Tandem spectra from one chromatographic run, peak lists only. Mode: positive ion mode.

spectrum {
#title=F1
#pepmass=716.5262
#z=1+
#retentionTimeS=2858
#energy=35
# m/z (Th),height
575.4382,100
}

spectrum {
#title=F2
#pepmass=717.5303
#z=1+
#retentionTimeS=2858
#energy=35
# m/z (Th),height
576.4520,100
575.5609,13
}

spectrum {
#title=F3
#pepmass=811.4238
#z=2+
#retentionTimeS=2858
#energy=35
# m/z (Th),height
736.8351,100
680.3552,65
737.5142,26
788.5692,25
1165.5784,14
722.8129,12
1164.7656,11
793.8554,10
666.5716,9
1066.5481,9
1222.5189,8
665.9471,7
1166.5078,6
728.0876,6
1065.4661,5
723.4372,4
995.4385,4
802.0306,4
1221.5718,4
1223.7092,4
681.5170,3
994.5500,2
}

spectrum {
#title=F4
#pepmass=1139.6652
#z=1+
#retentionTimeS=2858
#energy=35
# m/z (Th),height
1081.5759,100
1121.5903,40
1082.6238,4
1010.4574,3
1053.5837,3
1111.5096,3
879.3446,1
914.4832,1
}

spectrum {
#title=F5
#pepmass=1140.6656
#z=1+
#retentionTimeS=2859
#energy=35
# m/z (Th),height
1082.5656,100
1081.5713,50
1122.5583,42
1121.5637,19
1011.5559,4
1054.6155,3
1112.6188,3
1010.4714,2
1083.5265,2
1053.6013,2
1111.5941,1
915.5490,1
914.5059,1
}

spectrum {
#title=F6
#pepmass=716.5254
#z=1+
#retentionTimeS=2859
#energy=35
# m/z (Th),height
575.4278,100
}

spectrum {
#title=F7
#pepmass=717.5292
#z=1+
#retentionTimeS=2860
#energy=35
# m/z (Th),height
576.4332,100
575.5801,11
}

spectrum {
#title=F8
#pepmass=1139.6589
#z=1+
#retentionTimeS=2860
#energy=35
# m/z (Th),height
1081.5198,100
1121.5508,34
1010.5599,4
1082.5428,3
1111.6072,3
1053.5170,3
1122.6399,2
914.5000,1
879.3666,1
}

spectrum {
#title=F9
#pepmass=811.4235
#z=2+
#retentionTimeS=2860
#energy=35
# m/z (Th),height
736.7949,100
680.2385,46
737.4807,40
788.5342,31
1165.5704,22
680.9854,20
723.0229,19
666.1953,14
793.5663,12
1164.5056,11
1222.5586,10
1066.4288,7
802.1277,5
1166.6919,5
728.7099,4
727.9642,4
1221.4395,4
1223.6451,4
666.9268,4
995.4316,4
994.3715,3
1067.5020,3
}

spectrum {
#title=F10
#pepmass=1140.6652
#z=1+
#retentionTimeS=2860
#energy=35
# m/z (Th),height
1081.6069,100
1082.5786,96
1122.5735,40
1121.5944,35
1010.5627,4
1112.5944,4
1011.5579,3
1111.5037,3
1054.6442,3
1053.5836,3
1083.5271,2
880.6066,1
914.4907,1
}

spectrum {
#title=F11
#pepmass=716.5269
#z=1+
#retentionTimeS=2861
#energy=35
# m/z (Th),height
575.4234,100
}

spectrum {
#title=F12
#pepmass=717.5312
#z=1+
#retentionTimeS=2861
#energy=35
# m/z (Th),height
576.4490,100
575.5596,13
}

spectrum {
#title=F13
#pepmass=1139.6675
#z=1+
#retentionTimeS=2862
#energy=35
# m/z (Th),height
1081.5361,100
1121.6050,40
1010.5322,4
1082.5177,3
1111.5885,3
1053.5552,3
914.5229,2
}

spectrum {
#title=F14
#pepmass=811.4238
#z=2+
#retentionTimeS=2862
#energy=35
# m/z (Th),height
736.9424,100
680.2318,40
788.3051,15
1165.5548,14
666.1790,11
680.9944,11
722.8012,9
1164.6018,8
1066.4615,7
1222.5636,6
793.9770,6
728.0888,5
788.9316,5
1166.6069,4
802.0343,4
737.9620,4
723.4427,4
995.5127,4
666.9595,3
793.1969,3
1223.5156,3
1065.3824,3
}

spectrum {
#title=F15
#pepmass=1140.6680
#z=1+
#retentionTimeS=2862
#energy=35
# m/z (Th),height
1082.5481,100
1081.5698,47
1122.6594,40
1121.6554,20
1011.5485,4
1112.6417,4
1054.5681,3
1083.5090,2
1010.3900,2
1111.4584,1
880.4889,1
1053.5292,1
914.5647,1
}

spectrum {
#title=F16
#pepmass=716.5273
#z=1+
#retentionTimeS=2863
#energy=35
# m/z (Th),height
575.4252,100
}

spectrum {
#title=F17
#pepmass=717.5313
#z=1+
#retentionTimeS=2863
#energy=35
# m/z (Th),height
576.5231,100
575.5923,11
}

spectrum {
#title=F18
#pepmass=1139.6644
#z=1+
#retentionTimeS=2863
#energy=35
# m/z (Th),height
1081.5273,100
1121.5724,39
1010.5706,3
1082.6371,3
1053.5723,3
1111.5775,2
914.5770,1
1122.3906,1
}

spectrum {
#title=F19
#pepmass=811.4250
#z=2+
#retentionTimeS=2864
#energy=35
# m/z (Th),height
737.0381,100
680.5533,45
1165.4377,19
666.3320,15
788.3224,15
736.3998,15
722.9238,14
793.6594,13
679.9184,13
1164.4961,8
789.0020,8
728.2023,7
1066.4341,7
1222.5601,6
802.1114,6
738.0140,5
1166.5996,4
1221.5634,4
995.5127,4
794.5361,3
994.3943,3
308.2109,3
}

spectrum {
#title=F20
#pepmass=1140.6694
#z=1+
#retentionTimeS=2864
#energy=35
# m/z (Th),height
1082.5891,100
1081.5815,76
1122.5745,36
1121.5779,31
1011.5508,4
1010.4857,4
1111.5723,3
1054.6731,3
1083.6687,2
1112.5815,2
1053.5505,2
}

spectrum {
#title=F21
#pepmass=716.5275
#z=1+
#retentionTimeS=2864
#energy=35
# m/z (Th),height
575.4238,100
}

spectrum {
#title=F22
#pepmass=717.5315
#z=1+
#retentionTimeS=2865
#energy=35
# m/z (Th),height
576.5311,100
575.6375,13
}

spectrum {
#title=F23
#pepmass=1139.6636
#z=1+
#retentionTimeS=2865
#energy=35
# m/z (Th),height
1081.5734,100
1121.6155,42
1010.5083,5
1053.5082,3
1111.5782,3
1082.5443,2
914.4380,2
1122.5824,1
}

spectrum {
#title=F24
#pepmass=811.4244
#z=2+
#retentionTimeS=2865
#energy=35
# m/z (Th),height
737.0703,100
680.2656,47
736.4603,31
788.3441,17
1165.4758,17
680.9977,13
723.0804,12
666.2158,9
1222.5265,8
789.0225,8
728.0493,7
794.0336,7
1164.6268,7
1066.4175,6
1166.5149,5
666.8707,5
793.2458,4
995.4898,4
1221.7346,4
802.1215,4
308.2894,4
1223.6125,3
}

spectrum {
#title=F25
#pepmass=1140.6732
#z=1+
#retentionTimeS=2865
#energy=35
# m/z (Th),height
1082.5691,100
1081.5811,85
1122.5695,42
1121.6118,29
1011.5590,4
1010.5825,3
1053.6890,3
1083.6041,3
1111.6682,3
1054.6389,3
1112.5427,2
915.4858,1
}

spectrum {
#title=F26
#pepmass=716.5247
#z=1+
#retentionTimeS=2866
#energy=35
# m/z (Th),height
575.4431,100
}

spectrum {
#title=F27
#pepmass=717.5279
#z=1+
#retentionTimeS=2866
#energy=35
# m/z (Th),height
576.6136,100
575.9911,42
}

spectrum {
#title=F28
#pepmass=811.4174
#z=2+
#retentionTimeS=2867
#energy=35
# m/z (Th),height
736.7636,100
680.2361,48
737.4776,34
1165.5386,24
722.7835,17
666.2335,17
788.3610,16
680.9766,16
793.6517,11
728.1118,10
1222.4924,9
1164.5603,9
1066.3677,8
789.1700,7
1166.5364,6
723.6351,4
995.4487,4
1223.4540,4
1065.3237,4
794.4430,3
1221.5100,3
994.2923,3
}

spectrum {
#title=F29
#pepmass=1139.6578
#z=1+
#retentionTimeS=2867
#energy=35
# m/z (Th),height
1081.5415,100
1121.5312,35
1010.5012,5
1082.6492,3
1111.5581,3
1053.5376,3
879.4518,1
914.4784,1
1122.6895,1
}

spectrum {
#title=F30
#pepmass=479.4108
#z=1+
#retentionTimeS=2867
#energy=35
# m/z (Th),height
438.0116,100
459.3090,95
443.2117,61
460.4163,49
451.2455,34
255.1649,29
394.9841,26
477.1271,24
461.2216,23
338.7349,23
365.4496,21
334.8908,18
412.8428,17
217.1461,16
353.3802,16
433.2336,15
375.1375,12
201.0190,11
173.1348,11
141.0609,9
273.0204,9
407.2933,9
}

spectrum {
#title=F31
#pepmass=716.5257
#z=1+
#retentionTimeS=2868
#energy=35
# m/z (Th),height
575.4393,100
}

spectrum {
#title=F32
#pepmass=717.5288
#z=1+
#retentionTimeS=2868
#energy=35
# m/z (Th),height
576.5558,100
575.7000,18
}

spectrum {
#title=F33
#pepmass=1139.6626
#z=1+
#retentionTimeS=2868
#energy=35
# m/z (Th),height
1081.5555,100
1121.6104,42
1010.5906,4
1111.6533,3
1082.6017,3
1053.5884,2
914.4851,2
1122.6831,1
}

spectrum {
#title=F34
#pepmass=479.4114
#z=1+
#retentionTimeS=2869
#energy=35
# m/z (Th),height
461.3643,100
459.4303,73
460.6582,44
443.2735,27
458.7814,27
350.6958,26
375.2675,22
469.9751,19
397.8931,15
389.3102,14
438.1008,11
270.7598,10
468.0337,10
463.3725,9
455.3478,7
308.3430,7
162.1492,6
408.4873,6
420.4035,6
337.2759,5
438.9374,5
430.3971,5
}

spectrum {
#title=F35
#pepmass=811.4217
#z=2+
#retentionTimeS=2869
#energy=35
# m/z (Th),height
737.0950,100
680.2533,50
788.4571,21
736.3837,19
1165.5227,18
681.0271,17
793.7254,14
666.1635,13
723.0092,11
1222.5463,9
1164.4673,8
1066.4863,7
728.0786,5
1166.5861,4
802.0638,4
1065.3555,4
666.9608,4
995.4536,4
671.5601,3
1221.4622,3
308.2964,3
994.4017,2
}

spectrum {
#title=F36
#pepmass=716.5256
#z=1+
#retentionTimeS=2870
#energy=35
# m/z (Th),height
575.3814,100
}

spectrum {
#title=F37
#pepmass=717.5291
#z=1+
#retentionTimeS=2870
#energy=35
# m/z (Th),height
576.3644,100
}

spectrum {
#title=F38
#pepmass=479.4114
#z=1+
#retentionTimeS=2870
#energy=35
# m/z (Th),height
461.4626,100
460.8333,73
459.4027,68
437.9254,44
443.2000,33
339.2246,14
421.3266,14
296.7191,11
351.3799,11
470.9186,11
336.1667,10
298.8288,9
271.1838,9
465.0822,9
311.2323,8
434.2474,8
278.8952,8
458.2704,8
366.2598,7
432.1807,7
295.2172,7
195.0680,7
}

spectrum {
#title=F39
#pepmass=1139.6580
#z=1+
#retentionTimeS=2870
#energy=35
# m/z (Th),height
1081.5322,100
1121.5676,39
1010.5265,4
1111.5818,3
1082.5352,3
1053.6221,2
879.3411,1
914.4928,1
1122.6478,1
}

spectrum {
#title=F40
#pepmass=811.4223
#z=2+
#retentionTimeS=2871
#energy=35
# m/z (Th),height
736.7220,100
680.2028,56
737.4352,44
788.4099,25
1165.4753,16
722.9045,15
681.0120,13
666.2105,12
1164.5612,11
1066.4241,9
1222.5750,7
794.1594,7
789.1851,7
1166.5034,6
727.9785,6
995.4308,5
666.9794,5
1065.4309,5
802.0163,4
793.3542,4
994.4620,4
308.2285,3
}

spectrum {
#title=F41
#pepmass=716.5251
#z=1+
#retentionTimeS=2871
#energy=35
# m/z (Th),height
575.4418,100
}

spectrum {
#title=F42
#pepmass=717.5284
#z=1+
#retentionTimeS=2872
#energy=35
# m/z (Th),height
576.4949,100
575.6725,16
}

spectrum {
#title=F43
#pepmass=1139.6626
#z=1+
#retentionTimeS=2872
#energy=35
# m/z (Th),height
1081.5437,100
1121.5378,40
1010.4795,4
1082.5671,4
1111.5555,3
1053.5403,2
879.4934,2
914.5582,2
1122.5787,1
}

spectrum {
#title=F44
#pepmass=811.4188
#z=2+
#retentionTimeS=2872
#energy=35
# m/z (Th),height
736.7586,100
680.2506,58
737.4456,35
1165.5273,20
788.3415,16
680.9802,16
722.7732,14
666.2422,11
794.0544,10
1066.4385,8
1164.5063,8
1222.5868,7
789.0982,7
1166.4806,6
802.1090,6
723.5762,6
728.0505,5
1221.5027,5
1065.4631,4
995.4490,4
666.9686,4
994.3404,3
}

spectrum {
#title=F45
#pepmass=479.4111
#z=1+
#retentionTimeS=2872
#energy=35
# m/z (Th),height
438.0348,100
460.6570,84
459.3971,66
461.4028,51
375.1122,48
433.4254,36
443.3539,34
462.3885,26
470.2306,23
477.2485,22
380.2290,20
451.8027,18
405.1474,14
383.2129,14
338.3380,13
346.0851,13
280.8677,12
266.9084,12
442.7012,11
455.8873,10
191.1286,10
283.2806,10
}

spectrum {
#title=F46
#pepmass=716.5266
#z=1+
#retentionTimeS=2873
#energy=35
# m/z (Th),height
575.4487,100
}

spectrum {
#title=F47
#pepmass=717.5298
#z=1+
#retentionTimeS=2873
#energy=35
# m/z (Th),height
576.4857,100
575.8814,34
}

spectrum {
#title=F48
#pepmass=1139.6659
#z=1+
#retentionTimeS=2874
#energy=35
# m/z (Th),height
1081.5725,100
1121.5981,39
1010.5709,4
1111.6306,3
1082.4946,3
1053.6023,3
914.5695,1
879.4490,1
1077.6954,1
1122.5856,1
}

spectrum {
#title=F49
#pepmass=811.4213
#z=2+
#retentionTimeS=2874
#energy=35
# m/z (Th),height
736.7916,100
680.2769,51
737.4924,36
1165.5385,21
788.3544,20
680.9496,16
666.2330,13
1222.5115,10
793.5751,10
722.8522,9
1164.5173,8
1066.4606,7
789.0526,7
1166.6251,6
802.0987,5
1065.5479,5
1221.3716,4
723.5983,4
727.7515,4
728.5828,4
1223.6289,4
666.9128,3
}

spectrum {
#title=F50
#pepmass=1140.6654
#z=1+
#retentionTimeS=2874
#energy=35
# m/z (Th),height
1082.6316,100
1122.6433,43
1081.7574,43
1121.7555,15
1011.6095,4
1112.7147,3
1054.5709,3
1010.5142,2
1083.6436,1
}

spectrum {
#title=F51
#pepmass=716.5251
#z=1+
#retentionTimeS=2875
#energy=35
# m/z (Th),height
575.4260,100
}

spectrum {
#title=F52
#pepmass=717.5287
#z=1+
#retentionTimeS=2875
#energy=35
# m/z (Th),height
576.4837,100
575.7324,18
}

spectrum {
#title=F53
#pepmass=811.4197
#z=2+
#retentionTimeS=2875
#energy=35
# m/z (Th),height
736.7687,100
680.3455,61
737.4850,34
788.5193,31
1165.4998,20
793.7083,15
722.9692,15
666.1426,11
1222.5911,9
1164.5001,6
1066.4948,6
995.4012,5
728.5463,5
727.7851,4
1166.5034,4
794.6013,4
1223.5244,4
1065.5115,4
1067.2769,4
666.8960,4
1221.6265,4
681.4495,3
}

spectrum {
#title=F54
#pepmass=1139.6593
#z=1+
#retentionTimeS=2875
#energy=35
# m/z (Th),height
1081.5592,100
1121.6152,34
1010.6375,4
1082.6146,3
1111.6423,3
1053.6337,3
914.4343,1
1122.6405,1
}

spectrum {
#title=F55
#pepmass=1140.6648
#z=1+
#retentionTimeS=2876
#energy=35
# m/z (Th),height
1082.5764,100
1081.6008,99
1122.5818,38
1121.5812,37
1010.5240,5
1011.6190,4
1054.6219,3
1111.6399,3
1112.6038,3
1053.5483,3
1083.5310,2
914.4509,1
879.4980,1
915.5343,1
}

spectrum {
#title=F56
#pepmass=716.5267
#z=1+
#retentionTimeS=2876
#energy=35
# m/z (Th),height
575.4025,100
}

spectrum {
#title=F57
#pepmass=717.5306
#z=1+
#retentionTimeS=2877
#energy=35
# m/z (Th),height
576.4077,100
575.6635,17
}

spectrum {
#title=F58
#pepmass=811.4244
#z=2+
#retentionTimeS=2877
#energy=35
# m/z (Th),height
736.7662,100
680.2501,47
737.4965,35
788.4986,23
1165.5197,20
681.0923,16
793.6166,11
666.5243,10
722.7828,10
1164.4624,8
1222.4982,8
728.2091,7
1066.5286,7
1166.4969,6
802.0920,5
723.4517,5
995.3923,4
1065.5249,3
665.7480,3
794.4563,3
1223.5769,3
1221.4816,3
}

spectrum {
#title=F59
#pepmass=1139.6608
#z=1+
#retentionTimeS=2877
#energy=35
# m/z (Th),height
1081.5557,100
1121.5520,38
1010.5450,4
1053.5720,3
1082.5571,3
1111.5525,3
914.5748,1
}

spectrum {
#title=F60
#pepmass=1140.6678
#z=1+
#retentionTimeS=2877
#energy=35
# m/z (Th),height
1082.5863,100
1081.6447,94
1122.5969,42
1121.6233,37
1054.5925,4
1010.5554,4
1111.5975,3
1011.6583,3
1112.5493,3
1053.5120,2
1083.4490,2
914.5432,2
915.5292,2
1123.5354,1
}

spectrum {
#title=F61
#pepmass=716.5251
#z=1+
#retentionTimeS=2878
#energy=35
# m/z (Th),height
575.4518,100
}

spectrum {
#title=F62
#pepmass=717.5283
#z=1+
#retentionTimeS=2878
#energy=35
# m/z (Th),height
576.3401,100
}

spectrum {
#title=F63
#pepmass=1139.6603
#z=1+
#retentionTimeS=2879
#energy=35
# m/z (Th),height
1081.5955,100
1121.6509,39
1010.5284,5
1082.6461,4
1053.5762,3
1111.6099,3
914.5208,1
1122.6947,1
}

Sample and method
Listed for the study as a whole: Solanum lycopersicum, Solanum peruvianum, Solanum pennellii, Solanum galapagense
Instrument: LTQ-FT (Thermo Fisher Scientific)
Sample: tissue: fruit; organism: Solanum pimpinellifolium; cultivar: LA1589
Project: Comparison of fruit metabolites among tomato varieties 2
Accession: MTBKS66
